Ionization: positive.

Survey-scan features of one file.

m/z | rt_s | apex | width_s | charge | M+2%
488.583 | 382 | 4.5e3 | 2 | - | -
421.233 | 383 | 2.7e4 | 3 | - | -
383.278 | 383 | 2.5e4 | 4 | - | -
465.260 | 383 | 5.4e3 | 4 | - | -
356.279 | 383 | 5.4e3 | 4 | - | -
315.181 | 383 | 5.2e3 | 3 | - | -
337.274 | 383 | 2.6e4 | 4 | 1 | -
472.361 | 383 | 2.3e4 | 3 | 1 | -
428.334 | 383 | 2.3e4 | 4 | 1 | -
271.154 | 383 | 1.0e4 | 4 | 1 | -
384.307 | 383 | 1.0e4 | 3 | 1 | -
128.950 | 383 | 5.4e3 | 7 | - | -
473.266 | 383 | 3.1e4 | 5 | 1 | -
531.268 | 383 | 1.7e4 | 3 | 1 | -
547.234 | 383 | 1.6e4 | 4 | 1 | -
98.961 | 383 | 1.0e4 | 8 | - | -
143.996 | 383 | 8.5e3 | 4 | - | -
130.966 | 383 | 7.1e3 | 6 | - | -
128.019 | 383 | 4.5e3 | 5 | - | -
238.627 | 383 | 4.5e3 | 2 | - | -
214.089 | 384 | 3.3e4 | 6 | - | -
507.298 | 384 | 1.8e4 | 3 | - | -
81.520 | 384 | 1.8e4 | 5 | - | -
214.918 | 384 | 1.7e4 | 4 | - | -
142.976 | 384 | 1.5e4 | 5 | - | -
90.507 | 384 | 1.3e4 | 6 | - | -
399.769 | 384 | 6.1e3 | 6 | - | -
91.505 | 384 | 5.9e3 | 6 | - | -
156.040 | 384 | 5.5e3 | 6 | - | -
255.942 | 384 | 5.2e3 | 3 | - | -
605.550 | 384 | 4.8e3 | 7 | - | -
327.243 | 384 | 4.7e3 | 4 | - | -
97.991 | 384 | 2.0e4 | 5 | - | -
303.231 | 384 | 1.7e4 | 3 | 1 | -
84.960 | 384 | 1.6e4 | 4 | - | -
317.208 | 384 | 1.5e4 | 3 | - | -
140.998 | 384 | 8.6e3 | 6 | - | -
371.266 | 384 | 7.6e3 | 6 | 1 | -
167.012 | 384 | 6.6e3 | 4 | - | -
115.963 | 384 | 5.7e3 | 7 | - | -
255.945 | 384 | 4.9e3 | 4 | - | -
274.121 | 384 | 4.5e3 | 4 | - | -
491.276 | 384 | 4.4e3 | 2 | - | -
124.086 | 384 | 2.4e4 | 5 | - | -
158.026 | 384 | 2.1e4 | 6 | - | -
110.008 | 384 | 8.9e3 | 5 | - | -
123.040 | 384 | 7.2e3 | 6 | - | -
112.977 | 384 | 6.4e3 | 6 | - | -
61.008 | 385 | 5.7e3 | 5 | - | -
507.799 | 385 | 8.7e3 | 3 | 2 | -
725.555 | 385 | 7.9e3 | 4 | 1 | -
470.384 | 385 | 2.4e4 | 3 | - | -
782.565 | 385 | 1.3e4 | 4 | 1 | -
279.092 | 385 | 1.0e4 | 6 | - | -
305.248 | 385 | 5.7e3 | 3 | - | -
586.240 | 385 | 4.6e3 | 3 | - | -
629.312 | 386 | 2.0e4 | 2 | 1 | -
284.330 | 386 | 1.3e4 | 2 | 1 | -
301.609 | 386 | 8.7e3 | 3 | - | -
498.232 | 386 | 2.2e4 | 3 | - | -
536.228 | 386 | 1.2e4 | 3 | - | -
278.604 | 386 | 1.1e4 | 3 | - | -
477.221 | 386 | 5.9e3 | 2 | - | -
305.244 | 386 | 5.8e3 | 3 | - | -
538.226 | 386 | 5.1e3 | 3 | - | -
510.768 | 386 | 5.0e3 | 2 | - | -
331.124 | 386 | 4.4e3 | 3 | - | -
251.642 | 386 | 3.1e4 | 3 | 2 | -
457.203 | 386 | 2.7e4 | 2 | 1 | -
539.278 | 386 | 1.7e4 | 3 | 2 | -
481.930 | 386 | 1.5e4 | 2 | - | -
518.760 | 386 | 1.2e4 | 1 | - | -
510.355 | 386 | 8.8e3 | 3 | - | -
502.519 | 386 | 6.9e3 | 2 | - | -
462.518 | 386 | 6.2e3 | 2 | - | -
959.604 | 386 | 1.8e4 | 3 | 1 | -
778.930 | 386 | 1.2e4 | 2 | 2 | -
486.268 | 386 | 1.1e4 | 9 | 1 | -
419.251 | 386 | 7.2e3 | 5 | - | -
791.965 | 386 | 5.3e3 | 3 | 2 | -
498.787 | 386 | 5.0e3 | 5 | - | -
372.347 | 386 | 4.9e3 | 3 | - | -
308.294 | 387 | 2.7e4 | 3 | 1 | -
512.317 | 387 | 2.5e4 | 3 | 2 | -
529.292 | 387 | 8.7e3 | 3 | 2 | -
757.919 | 387 | 1.4e4 | 3 | 2 | -
426.568 | 387 | 9.2e3 | 3 | - | -
489.780 | 387 | 7.2e3 | 3 | 2 | -
374.205 | 387 | 5.8e3 | 5 | 3 | -
750.439 | 387 | 4.4e3 | 5 | 2 | -
528.321 | 387 | 1.6e4 | 1 | - | -
939.568 | 387 | 1.0e4 | 3 | 1 | 26
497.751 | 387 | 7.2e3 | 4 | - | -
738.948 | 387 | 6.5e3 | 4 | 2 | -
422.300 | 387 | 6.2e3 | 4 | - | -
912.504 | 387 | 4.5e3 | 3 | - | -
526.887 | 388 | 2.6e4 | 3 | - | -
289.651 | 388 | 2.3e4 | 3 | - | -
917.600 | 388 | 1.9e4 | 3 | 1 | 18
290.640 | 388 | 9.0e3 | 6 | - | -
590.330 | 388 | 8.7e3 | 10 | 1 | 26
470.793 | 388 | 8.2e3 | 5 | - | -
669.424 | 388 | 6.7e3 | 2 | - | -
894.489 | 388 | 5.7e3 | 3 | 1 | -
552.820 | 388 | 5.5e3 | 5 | 2 | -
978.537 | 388 | 4.5e3 | 2 | - | -
802.003 | 388 | 3.8e4 | 4 | 2 | -
184.073 | 388 | 3.5e4 | 4 | - | -
533.345 | 388 | 1.8e4 | 4 | - | -
528.109 | 388 | 1.7e4 | 2 | - | -
525.573 | 388 | 1.4e4 | 2 | - | -
282.652 | 388 | 1.3e4 | 5 | 2 | -
280.959 | 388 | 1.0e4 | 4 | - | -
373.873 | 388 | 1.0e4 | 4 | - | -
271.650 | 388 | 1.0e4 | 4 | - | -
288.638 | 388 | 7.2e3 | 3 | - | -
534.341 | 388 | 6.2e3 | 3 | 2 | -
794.008 | 388 | 6.0e3 | 4 | 2 | -
715.893 | 388 | 5.7e3 | 4 | 1 | -
288.141 | 388 | 4.6e3 | 6 | - | -
801.997 | 388 | 3.5e4 | 3 | 2 | -
533.839 | 388 | 2.5e4 | 3 | 1 | -
395.256 | 388 | 1.1e4 | 4 | 1 | 24
550.316 | 388 | 1.1e4 | 4 | 2 | -
521.824 | 388 | 7.7e3 | 2 | - | -
501.301 | 388 | 7.1e3 | 3 | 2 | -
709.957 | 388 | 6.9e3 | 3 | 2 | -
794.020 | 388 | 6.0e3 | 3 | 2 | -
159.947 | 388 | 5.9e3 | 6 | - | -
506.784 | 388 | 5.6e3 | 3 | - | -
989.598 | 388 | 5.0e3 | 3 | 2 | -
364.260 | 389 | 2.5e4 | 4 | 1 | -
736.915 | 389 | 2.0e4 | 4 | 2 | -
759.973 | 389 | 1.6e4 | 3 | 1 | -
499.530 | 389 | 1.2e4 | 3 | - | -
518.775 | 389 | 1.1e4 | 4 | - | -
441.047 | 389 | 1.1e4 | 2 | - | -
509.287 | 389 | 9.8e3 | 3 | 2 | -
552.319 | 389 | 9.3e3 | 5 | - | -
998.087 | 389 | 9.2e3 | 3 | 1 | -
982.615 | 389 | 7.4e3 | 4 | 1 | -
288.642 | 389 | 6.7e3 | 4 | - | -
496.214 | 389 | 4.7e3 | 4 | - | -
417.236 | 389 | 3.3e4 | 4 | 1 | -
875.582 | 389 | 3.0e4 | 3 | 1 | 13
508.285 | 389 | 1.9e4 | 4 | 2 | -
477.781 | 389 | 1.6e4 | 4 | - | -
479.295 | 389 | 1.4e4 | 3 | 2 | -
770.958 | 389 | 1.2e4 | 4 | 2 | -
251.152 | 389 | 1.1e4 | 4 | - | -
509.282 | 389 | 1.0e4 | 3 | 2 | -
507.286 | 389 | 1.0e4 | 4 | - | -
460.500 | 389 | 9.8e3 | 4 | - | -
728.929 | 389 | 8.3e3 | 3 | 2 | -
956.063 | 389 | 6.8e3 | 3 | - | -
660.532 | 389 | 5.9e3 | 3 | - | -
482.582 | 389 | 5.8e3 | 2 | - | -
931.499 | 389 | 5.6e3 | 3 | 1 | 55
852.477 | 389 | 5.4e3 | 4 | 1 | -
252.152 | 389 | 4.9e3 | 2 | - | -
468.767 | 389 | 4.3e3 | 4 | - | -
456.220 | 389 | 3.0e4 | 5 | - | -
230.638 | 389 | 1.3e4 | 5 | - | -
449.784 | 389 | 1.0e4 | 4 | - | -
494.219 | 389 | 1.0e4 | 4 | - | -
870.488 | 389 | 9.8e3 | 4 | 1 | -
897.559 | 389 | 9.4e3 | 3 | 1 | -
476.748 | 389 | 8.7e3 | 4 | - | -
257.601 | 389 | 7.4e3 | 3 | - | -
780.991 | 389 | 5.6e3 | 4 | 2 | -
583.451 | 389 | 5.2e3 | 3 | - | -
415.190 | 389 | 5.2e3 | 4 | - | -
810.442 | 389 | 4.4e3 | 4 | - | -
474.230 | 390 | 2.0e4 | 4 | - | -
239.636 | 390 | 1.2e4 | 5 | - | -
510.787 | 390 | 6.8e3 | 4 | 2 | -
694.889 | 390 | 6.6e3 | 3 | 2 | -
496.221 | 390 | 4.9e3 | 4 | - | -
260.658 | 390 | 2.5e4 | 4 | - | -
506.274 | 390 | 9.2e3 | 4 | - | -
451.213 | 390 | 8.8e3 | 4 | - | -
478.786 | 390 | 3.0e4 | 3 | - | -
257.598 | 390 | 9.3e3 | 3 | - | -
247.630 | 390 | 7.9e3 | 5 | - | -
530.324 | 390 | 6.6e3 | 2 | - | -
321.212 | 391 | 1.7e4 | 2 | - | -
548.373 | 391 | 2.8e4 | 3 | 1 | -
327.289 | 391 | 8.7e3 | 4 | 1 | -
564.298 | 391 | 8.3e3 | 4 | 1 | -
566.331 | 391 | 4.6e3 | 4 | - | -
810.598 | 391 | 4.9e3 | 12 | - | -
594.352 | 392 | 3.1e4 | 3 | 1 | -
305.662 | 392 | 1.4e4 | 4 | 2 | -
570.351 | 392 | 5.7e3 | 3 | - | -
252.146 | 392 | 4.7e3 | 2 | - | -
503.298 | 392 | 1.9e4 | 3 | - | -
300.992 | 392 | 5.7e3 | 6 | - | -
536.228 | 392 | 5.0e3 | 5 | 1 | 48
531.300 | 392 | 4.8e3 | 4 | - | -
363.318 | 392 | 4.7e3 | 3 | - | -
480.703 | 392 | 1.3e4 | 3 | - | -
539.276 | 392 | 7.0e3 | 3 | 2 | -
644.262 | 393 | 6.8e3 | 12 | - | -
278.604 | 393 | 4.6e3 | 4 | - | -
281.662 | 393 | 1.9e4 | 4 | - | -
528.360 | 393 | 8.8e3 | 6 | - | -
544.758 | 393 | 6.2e3 | 3 | - | -
290.159 | 393 | 5.3e3 | 4 | - | -
331.123 | 393 | 5.2e3 | 3 | - | -
468.310 | 393 | 3.2e4 | 5 | 1 | -
322.631 | 393 | 2.2e4 | 7 | 2 | -
273.166 | 393 | 1.4e4 | 4 | - | -
314.644 | 393 | 8.2e3 | 7 | 2 | -
399.175 | 393 | 6.5e3 | 3 | - | -
625.394 | 393 | 6.0e3 | 5 | - | -
331.129 | 393 | 5.4e3 | 7 | - | -
490.282 | 393 | 5.0e3 | 5 | - | -
271.650 | 393 | 4.7e3 | 3 | - | -
629.313 | 393 | 2.0e4 | 7 | 1 | -
406.274 | 393 | 1.6e4 | 4 | 1 | -
623.299 | 393 | 1.5e4 | 11 | 1 | -
581.305 | 393 | 9.3e3 | 3 | - | -
371.100 | 393 | 4.5e3 | 3 | - | -
289.658 | 394 | 1.6e4 | 4 | - | -
411.094 | 394 | 8.2e3 | 3 | 1 | -
621.293 | 394 | 6.6e3 | 7 | - | -
489.361 | 394 | 5.7e3 | 35 | - | -
355.068 | 394 | 4.9e3 | 3 | 1 | -
156.041 | 394 | 4.9e3 | 30 | - | -
361.233 | 394 | 1.2e4 | 31 | 1 | -
342.336 | 394 | 1.2e4 | 3 | - | -
637.265 | 394 | 7.0e3 | 7 | 1 | -
535.330 | 394 | 7.0e3 | 4 | 2 | -
473.265 | 394 | 5.7e3 | 7 | - | -
331.624 | 394 | 5.0e3 | 4 | 2 | -
645.277 | 394 | 4.5e3 | 7 | 1 | -
510.585 | 394 | 5.4e3 | 3 | - | -
319.135 | 394 | 5.4e3 | 8 | - | -
274.656 | 395 | 2.8e4 | 5 | 2 | -
533.339 | 395 | 1.6e4 | 3 | - | -
326.375 | 395 | 5.3e3 | 2 | - | -
491.285 | 395 | 7.1e3 | 7 | 2 | -
326.378 | 395 | 5.1e3 | 3 | 1 | -
562.246 | 395 | 4.7e3 | 6 | - | -
512.310 | 396 | 2.5e4 | 4 | 2 | -
440.407 | 396 | 8.1e3 | 3 | 1 | -
427.310 | 396 | 4.5e3 | 2 | - | -
414.357 | 397 | 2.6e4 | 3 | 1 | 6
310.310 | 397 | 1.2e4 | 4 | - | -
565.257 | 397 | 8.6e3 | 5 | - | -
440.412 | 397 | 7.7e3 | 3 | 1 | -
244.648 | 397 | 4.4e3 | 3 | - | -
292.300 | 397 | 3.2e4 | 4 | 1 | -
465.713 | 397 | 1.8e4 | 3 | - | -
441.209 | 397 | 1.3e4 | 3 | 1 | -
965.560 | 397 | 1.1e4 | 3 | 1 | 19
446.303 | 397 | 1.1e4 | 4 | - | -
520.233 | 397 | 1.0e4 | 3 | 1 | 51
501.230 | 397 | 4.9e3 | 4 | - | -
244.645 | 397 | 4.8e3 | 4 | - | -
504.816 | 397 | 4.4e3 | 4 | - | -
273.667 | 398 | 3.3e4 | 4 | - | -
243.644 | 398 | 2.1e4 | 5 | 2 | -
443.247 | 398 | 2.0e4 | 4 | - | -
482.234 | 398 | 1.8e4 | 5 | - | -
390.277 | 398 | 6.2e3 | 4 | 1 | -
502.763 | 398 | 6.2e3 | 4 | - | -
525.314 | 398 | 2.4e4 | 3 | 2 | -
586.324 | 398 | 1.7e4 | 3 | - | -
270.609 | 398 | 1.2e4 | 4 | - | -
505.318 | 398 | 7.4e3 | 2 | 2 | -
529.356 | 398 | 5.7e3 | 2 | - | -
548.608 | 398 | 3.8e4 | 3 | 1 | -
528.342 | 398 | 2.9e4 | 3 | - | -
570.598 | 398 | 9.2e3 | 2 | - | -
655.329 | 398 | 8.0e3 | 3 | 1 | -
780.528 | 398 | 7.1e3 | 2 | 1 | -
294.164 | 399 | 2.5e4 | 4 | 2 | -
632.322 | 399 | 1.2e4 | 3 | 1 | -
285.674 | 399 | 9.8e3 | 3 | 2 | -
335.638 | 399 | 5.8e3 | 4 | 2 | -
272.659 | 399 | 1.8e4 | 4 | - | -
468.531 | 399 | 1.7e4 | 3 | - | -
463.213 | 399 | 1.1e4 | 4 | - | -
485.785 | 399 | 5.3e3 | 3 | - | -
450.296 | 399 | 2.8e4 | 4 | 1 | -
490.290 | 399 | 2.7e4 | 3 | 1 | -
253.633 | 399 | 2.5e4 | 4 | 2 | -
368.351 | 399 | 1.9e4 | 3 | - | -
262.637 | 399 | 4.8e3 | 2 | - | -
369.352 | 399 | 9.1e3 | 14 | 1 | -
736.482 | 400 | 7.1e3 | 4 | 1 | -
375.250 | 400 | 8.4e3 | 3 | 1 | -
473.263 | 400 | 1.7e4 | 4 | - | -
529.332 | 400 | 9.1e3 | 3 | 2 | -
343.285 | 400 | 4.5e3 | 11 | - | -
594.307 | 401 | 2.4e4 | 3 | 1 | -
510.766 | 401 | 1.7e4 | 2 | - | -
283.657 | 401 | 1.5e4 | 3 | - | -
532.576 | 401 | 1.1e4 | 3 | - | -
316.632 | 401 | 9.6e3 | 3 | 2 | -
492.343 | 401 | 9.4e3 | 3 | - | -
529.339 | 401 | 8.9e3 | 5 | - | -
611.297 | 401 | 7.0e3 | 3 | 1 | -
125.082 | 401 | 4.4e3 | 10 | - | -
617.313 | 401 | 9.6e3 | 4 | 1 | -
506.812 | 402 | 9.4e3 | 4 | - | -
692.459 | 402 | 6.9e3 | 4 | 1 | -
331.264 | 402 | 5.2e3 | 3 | - | -
371.275 | 402 | 3.6e4 | 3 | 1 | 3
350.326 | 402 | 2.5e4 | 4 | 1 | -
394.351 | 402 | 5.1e3 | 5 | - | -
722.502 | 402 | 5.0e3 | 5 | 1 | -
294.167 | 402 | 4.5e3 | 3 | - | -
305.269 | 403 | 3.7e4 | 3 | 1 | 6
349.295 | 403 | 2.0e4 | 4 | - | -
252.640 | 403 | 7.9e3 | 6 | - | -
343.223 | 403 | 6.2e3 | 3 | 1 | -
483.289 | 403 | 2.8e4 | 4 | 2 | -
151.096 | 403 | 8.7e3 | 4 | - | -
965.559 | 403 | 7.4e3 | 3 | - | -
244.149 | 403 | 6.2e3 | 6 | - | -
464.814 | 403 | 2.9e4 | 3 | 1 | -
465.537 | 403 | 1.8e4 | 4 | - | -
228.233 | 403 | 1.8e4 | 3 | - | -
465.712 | 403 | 1.0e4 | 3 | - | -
678.477 | 403 | 6.5e3 | 4 | 1 | -
570.249 | 403 | 5.9e3 | 2 | - | -
441.204 | 404 | 1.2e4 | 4 | 1 | -
809.583 | 404 | 4.5e3 | 12 | - | -
727.575 | 404 | 4.4e3 | 6 | - | -
452.530 | 404 | 1.7e4 | 3 | - | -
477.287 | 404 | 9.6e3 | 4 | 2 | -
648.432 | 404 | 5.9e3 | 4 | 1 | -
867.542 | 404 | 5.2e3 | 4 | 1 | -
474.296 | 404 | 2.3e4 | 5 | 1 | 7
426.358 | 404 | 2.0e4 | 3 | - | -
447.218 | 404 | 1.2e4 | 5 | 1 | -
280.300 | 404 | 5.9e3 | 5 | - | -
516.343 | 404 | 5.4e3 | 4 | - | -
245.635 | 404 | 2.4e4 | 5 | 2 | -
494.358 | 405 | 2.1e4 | 3 | 1 | -
490.265 | 405 | 1.1e4 | 3 | - | -
634.453 | 405 | 9.0e3 | 4 | 1 | -
81.520 | 405 | 1.8e4 | 31 | - | -
604.405 | 406 | 5.2e3 | 3 | - | -
590.426 | 406 | 9.6e3 | 5 | 1 | -
112.977 | 407 | 6.0e3 | 30 | - | -
546.401 | 407 | 8.5e3 | 5 | 1 | -
349.277 | 407 | 6.4e3 | 4 | - | -
97.991 | 407 | 1.9e4 | 30 | - | -
142.976 | 407 | 1.6e4 | 29 | - | -
494.328 | 407 | 1.5e4 | 1 | - | -
264.644 | 407 | 9.7e3 | 3 | - | -
625.390 | 407 | 5.7e3 | 17 | - | -
512.307 | 408 | 1.4e4 | 4 | 1 | -
349.272 | 408 | 7.1e3 | 3 | 1 | -
184.002 | 408 | 6.2e3 | 9 | - | -
406.264 | 408 | 4.3e3 | 10 | - | -
534.391 | 408 | 1.0e4 | 4 | 1 | -
110.008 | 408 | 1.0e4 | 29 | 1 | -
143.995 | 408 | 1.0e4 | 29 | - | -
485.231 | 408 | 9.5e3 | 3 | - | -
394.269 | 408 | 6.9e3 | 3 | 1 | -
61.008 | 408 | 6.1e3 | 31 | - | -
528.278 | 408 | 5.5e3 | 2 | - | -
560.379 | 408 | 4.8e3 | 5 | 1 | -
537.368 | 408 | 1.4e4 | 3 | - | -
287.662 | 408 | 9.1e3 | 5 | - | -
621.438 | 408 | 7.8e3 | 33 | - | -
215.092 | 408 | 4.7e3 | 20 | - | -
239.966 | 408 | 4.4e3 | 8 | - | -
494.323 | 409 | 1.2e4 | 2 | - | -
123.040 | 409 | 7.2e3 | 31 | - | -
128.019 | 409 | 5.0e3 | 29 | - | -
463.303 | 409 | 4.3e3 | 5 | - | -
532.383 | 409 | 3.8e4 | 16 | 1 | -
558.352 | 409 | 1.1e4 | 8 | - | -
472.397 | 409 | 1.0e4 | 3 | - | -
644.376 | 409 | 8.9e3 | 5 | 1 | -
502.373 | 409 | 5.3e3 | 4 | 1 | -
343.286 | 409 | 5.8e3 | 7 | - | -
167.012 | 410 | 6.4e3 | 28 | - | -
419.275 | 410 | 5.1e3 | 5 | - | -
360.361 | 410 | 1.6e4 | 3 | 1 | -
523.234 | 410 | 1.4e4 | 7 | - | -
262.120 | 410 | 9.6e3 | 4 | 2 | -
375.249 | 410 | 4.8e3 | 8 | - | -
313.274 | 410 | 2.1e4 | 7 | 1 | -
507.268 | 410 | 1.4e4 | 7 | 1 | -
470.235 | 410 | 5.9e3 | 4 | - | -
134.117 | 410 | 4.5e3 | 28 | - | -
447.218 | 411 | 2.0e4 | 3 | 1 | -
452.697 | 411 | 5.2e3 | 2 | - | -
450.356 | 411 | 3.6e4 | 3 | 1 | -
574.387 | 411 | 2.9e4 | 3 | 1 | -
280.300 | 411 | 9.5e3 | 4 | 1 | -
428.745 | 411 | 6.0e3 | 2 | - | -
306.670 | 411 | 5.3e3 | 3 | 2 | -
391.283 | 411 | 4.7e3 | 3 | - | -
